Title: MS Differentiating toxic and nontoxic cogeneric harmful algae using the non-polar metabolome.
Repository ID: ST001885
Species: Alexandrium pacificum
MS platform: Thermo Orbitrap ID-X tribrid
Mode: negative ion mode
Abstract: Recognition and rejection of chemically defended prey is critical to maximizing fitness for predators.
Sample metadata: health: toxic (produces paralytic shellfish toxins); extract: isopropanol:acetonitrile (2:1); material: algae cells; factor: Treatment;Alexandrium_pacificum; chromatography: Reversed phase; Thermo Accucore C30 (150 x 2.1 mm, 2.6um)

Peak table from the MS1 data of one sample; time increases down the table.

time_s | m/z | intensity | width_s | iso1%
327 | 858.595 | 3.7e5 | 5 | 54
327 | 1378.043 | 3.0e5 | 4 | 96
327 | 689.645 | 1.1e5 | 23 | -
327 | 1041.581 | 1.1e5 | 6 | -
328 | 467.284 | 5.0e5 | 6 | 23
329 | 825.498 | 4.3e5 | 7 | 53
329 | 1033.881 | 3.9e5 | 5 | -
329 | 1380.021 | 2.7e5 | 4 | 65
329 | 887.626 | 1.4e5 | 4 | 41
329 | 787.609 | 1.4e5 | 11 | -
329 | 785.603 | 1.3e5 | 4 | -
329 | 577.520 | 2.3e5 | 9 | 38
329 | 1273.874 | 1.3e5 | 4 | 107
329 | 537.526 | 1.3e5 | 5 | -
330 | 761.605 | 2.8e5 | 4 | 58
330 | 823.515 | 2.4e5 | 5 | 51
330 | 1406.038 | 1.9e5 | 4 | 78
330 | 521.495 | 1.8e5 | 12 | -
330 | 707.656 | 1.4e5 | 9 | 58
330 | 827.539 | 6.1e5 | 5 | 58
330 | 880.579 | 2.3e5 | 4 | -
331 | 595.542 | 1.2e5 | 7 | -
331 | 951.546 | 2.8e5 | 4 | -
331 | 858.548 | 1.4e5 | 7 | -
332 | 952.550 | 3.7e5 | 6 | 37
333 | 808.540 | 1.1e5 | 4 | -
334 | 1549.178 | 1.2e5 | 2 | -
335 | 799.582 | 3.4e5 | 4 | 38
335 | 694.563 | 3.3e5 | 6 | 56
335 | 719.594 | 3.1e5 | 5 | 59
335 | 767.571 | 1.1e5 | 4 | -
335 | 696.471 | 1.5e5 | 3 | -
335 | 867.570 | 1.2e5 | 4 | 53
335 | 823.610 | 1.1e5 | 7 | -
336 | 789.565 | 7.1e5 | 4 | 33
336 | 691.500 | 5.9e5 | 5 | 50
336 | 697.468 | 5.7e5 | 4 | 40
336 | 787.594 | 2.3e5 | 5 | 48
336 | 645.495 | 1.8e5 | 4 | 54
336 | 757.563 | 1.2e5 | 6 | 50
336 | 957.683 | 1.1e5 | 5 | 69
336 | 1153.942 | 6.1e5 | 3 | 74
336 | 953.529 | 2.6e5 | 5 | 72
336 | 585.473 | 1.8e5 | 4 | -
336 | 1179.941 | 1.8e5 | 3 | 61
337 | 745.610 | 3.3e5 | 6 | 50
337 | 1152.945 | 1.9e5 | 3 | -
337 | 1010.647 | 1.2e5 | 6 | -
338 | 1088.664 | 2.9e5 | 8 | 58
338 | 997.694 | 1.1e5 | 4 | -
339 | 942.660 | 3.8e5 | 6 | 60
339 | 1179.958 | 3.1e5 | 4 | 77
339 | 881.652 | 2.8e5 | 4 | 57
339 | 805.620 | 2.5e5 | 4 | 52
339 | 1015.976 | 1.7e5 | 4 | 84
339 | 610.541 | 1.4e5 | 4 | -
339 | 674.503 | 1.3e5 | 6 | 53
339 | 1860.380 | 3.5e5 | 4 | 110
339 | 611.489 | 3.2e5 | 4 | 31
339 | 535.474 | 2.0e5 | 6 | 37
339 | 998.550 | 1.2e5 | 5 | 87
340 | 591.535 | 1.8e5 | 6 | -
340 | 733.610 | 1.7e5 | 6 | 31
340 | 528.511 | 1.1e5 | 6 | -
340 | 1066.668 | 1.1e5 | 4 | 74
340 | 1205.974 | 3.6e5 | 4 | 62
340 | 691.661 | 2.5e5 | 10 | -
340 | 750.550 | 2.4e5 | 7 | -
340 | 735.687 | 1.5e5 | 7 | -
340 | 721.672 | 1.5e5 | 8 | 70
340 | 809.594 | 1.1e5 | 6 | -
341 | 672.534 | 1.5e5 | 8 | 51
341 | 715.646 | 1.2e5 | 3 | -
341 | 1332.734 | 1.1e5 | 7 | 65
341 | 691.599 | 5.5e5 | 4 | 46
341 | 759.626 | 2.2e5 | 3 | 59
341 | 691.552 | 1.5e5 | 6 | -
341 | 737.536 | 1.4e5 | 4 | 49
341 | 847.646 | 1.3e5 | 4 | -
341 | 727.507 | 1.2e5 | 4 | -
341 | 748.691 | 1.1e5 | 6 | -
342 | 593.487 | 6.6e5 | 5 | 37
342 | 542.492 | 3.1e5 | 4 | 28
342 | 1032.018 | 3.0e5 | 3 | 48
342 | 745.578 | 2.8e5 | 4 | 51
342 | 708.578 | 2.6e5 | 6 | 52
342 | 703.661 | 2.3e5 | 5 | 61
342 | 891.657 | 1.5e5 | 9 | 76
342 | 368.999 | 1.3e5 | 6 | -
342 | 692.664 | 1.2e5 | 8 | -
342 | 433.012 | 1.1e5 | 39 | -
342 | 1247.310 | 6.5e5 | 4 | 116
342 | 663.629 | 6.3e5 | 5 | 48
342 | 751.584 | 5.7e5 | 4 | 50
342 | 565.405 | 3.3e5 | 4 | 34
342 | 595.542 | 2.4e5 | 3 | 46
342 | 705.677 | 2.1e5 | 5 | 53
342 | 807.578 | 2.1e5 | 3 | 52
342 | 547.399 | 1.9e5 | 4 | -
342 | 590.408 | 1.5e5 | 4 | -
342 | 665.493 | 1.3e5 | 3 | -
342 | 898.580 | 1.2e5 | 5 | 86
342 | 541.488 | 1.2e5 | 4 | -
342 | 213.015 | 1.1e5 | 6 | -
342 | 741.555 | 1.1e5 | 4 | -
342 | 943.736 | 1.1e5 | 3 | 62
343 | 591.404 | 2.9e5 | 4 | 37
343 | 717.615 | 2.4e5 | 6 | 56
343 | 159.975 | 2.1e5 | 8 | -
343 | 564.408 | 1.8e5 | 4 | -
343 | 705.512 | 1.7e5 | 6 | 63
343 | 781.544 | 1.4e5 | 6 | 52
343 | 747.687 | 1.4e5 | 6 | -
343 | 1045.680 | 1.1e5 | 6 | 70
344 | 731.528 | 4.3e5 | 5 | -
344 | 767.571 | 5.7e5 | 4 | 54
344 | 845.588 | 5.7e5 | 5 | 44
344 | 794.590 | 1.4e5 | 4 | 58
344 | 1490.058 | 1.1e5 | 3 | 113
345 | 891.578 | 6.7e5 | 4 | 54
345 | 633.619 | 6.1e5 | 8 | 50
345 | 723.484 | 2.0e5 | 9 | 47
345 | 732.531 | 1.9e5 | 5 | -
345 | 799.516 | 1.5e5 | 4 | 66
345 | 628.552 | 1.3e5 | 6 | -
345 | 1716.142 | 1.2e5 | 3 | 141
345 | 351.008 | 1.1e5 | 5 | -
346 | 973.511 | 4.0e5 | 5 | 63
346 | 691.501 | 2.1e5 | 5 | 47
346 | 1119.515 | 1.7e5 | 6 | 98
348 | 778.560 | 1.7e5 | 6 | -
349 | 724.519 | 6.3e5 | 4 | 45
349 | 678.529 | 6.1e5 | 4 | 38
349 | 600.512 | 2.8e5 | 5 | 34
349 | 1689.151 | 1.3e5 | 4 | 68
350 | 804.576 | 7.0e5 | 6 | 48
350 | 799.582 | 3.2e5 | 5 | 49
350 | 988.710 | 1.9e5 | 4 | 63
350 | 715.533 | 1.7e5 | 6 | 43
350 | 789.565 | 1.4e5 | 6 | 49
351 | 967.508 | 1.2e5 | 5 | -
352 | 775.621 | 5.9e5 | 6 | 61
352 | 968.511 | 1.2e5 | 6 | -
352 | 729.510 | 1.1e5 | 5 | -
352 | 551.517 | 6.2e5 | 5 | 41
352 | 1258.005 | 3.5e5 | 3 | 75
352 | 750.550 | 3.3e5 | 6 | 58
352 | 796.540 | 3.2e5 | 5 | 58
352 | 1018.530 | 2.1e5 | 4 | 75
352 | 748.503 | 2.0e5 | 6 | -
352 | 672.534 | 1.9e5 | 4 | 38
352 | 997.678 | 1.2e5 | 9 | -
353 | 194.989 | 1.1e5 | 18 | -
353 | 294.950 | 1.1e5 | 22 | -
353 | 703.661 | 1.1e5 | 8 | 50
354 | 593.082 | 1.7e5 | 22 | -
354 | 777.600 | 4.8e5 | 4 | 54
354 | 907.667 | 1.4e5 | 4 | 62
355 | 664.633 | 1.6e5 | 9 | -
355 | 705.677 | 1.3e5 | 6 | 43
355 | 708.578 | 3.1e5 | 5 | 43
355 | 591.535 | 1.4e5 | 11 | 53
355 | 699.568 | 1.4e5 | 6 | 57
355 | 241.011 | 1.4e5 | 46 | -
356 | 707.527 | 3.1e5 | 5 | 38
356 | 776.566 | 1.1e5 | 4 | -
356 | 1382.750 | 1.7e5 | 6 | 88
356 | 775.515 | 1.6e5 | 3 | 51
356 | 1346.750 | 1.2e5 | 5 | 86
357 | 212.911 | 1.5e5 | 40 | -
357 | 986.707 | 1.3e5 | 6 | 74
357 | 709.562 | 3.2e5 | 4 | -
357 | 910.506 | 2.3e5 | 5 | 22
357 | 1047.694 | 1.7e5 | 15 | -
357 | 353.004 | 1.2e5 | 19 | -
359 | 909.503 | 3.2e5 | 6 | -
359 | 679.552 | 1.4e5 | 4 | 51
359 | 735.578 | 1.2e5 | 6 | 41
360 | 1255.702 | 3.2e5 | 6 | 71
360 | 1048.697 | 1.2e5 | 17 | -
360 | 817.657 | 3.6e5 | 6 | 55
360 | 647.635 | 1.8e5 | 4 | -
361 | 667.515 | 2.9e5 | 6 | 46
362 | 717.548 | 5.1e5 | 10 | 50
362 | 323.013 | 1.7e5 | 47 | -
362 | 785.536 | 2.2e5 | 6 | -
362 | 355.019 | 1.9e5 | 52 | -
362 | 843.672 | 1.5e5 | 4 | 61
362 | 995.576 | 1.4e5 | 4 | 59
363 | 226.995 | 1.4e5 | 58 | -
363 | 716.552 | 1.4e5 | 11 | -
363 | 845.615 | 1.1e5 | 7 | 68
365 | 749.605 | 2.8e5 | 4 | 47
365 | 1147.713 | 2.8e5 | 5 | 74
365 | 859.603 | 1.7e5 | 4 | -
366 | 905.593 | 1.7e5 | 4 | 45
366 | 775.621 | 1.7e5 | 4 | 57
366 | 781.587 | 1.2e5 | 4 | 55
366 | 791.616 | 5.5e5 | 5 | 49
366 | 749.499 | 2.5e5 | 8 | 37
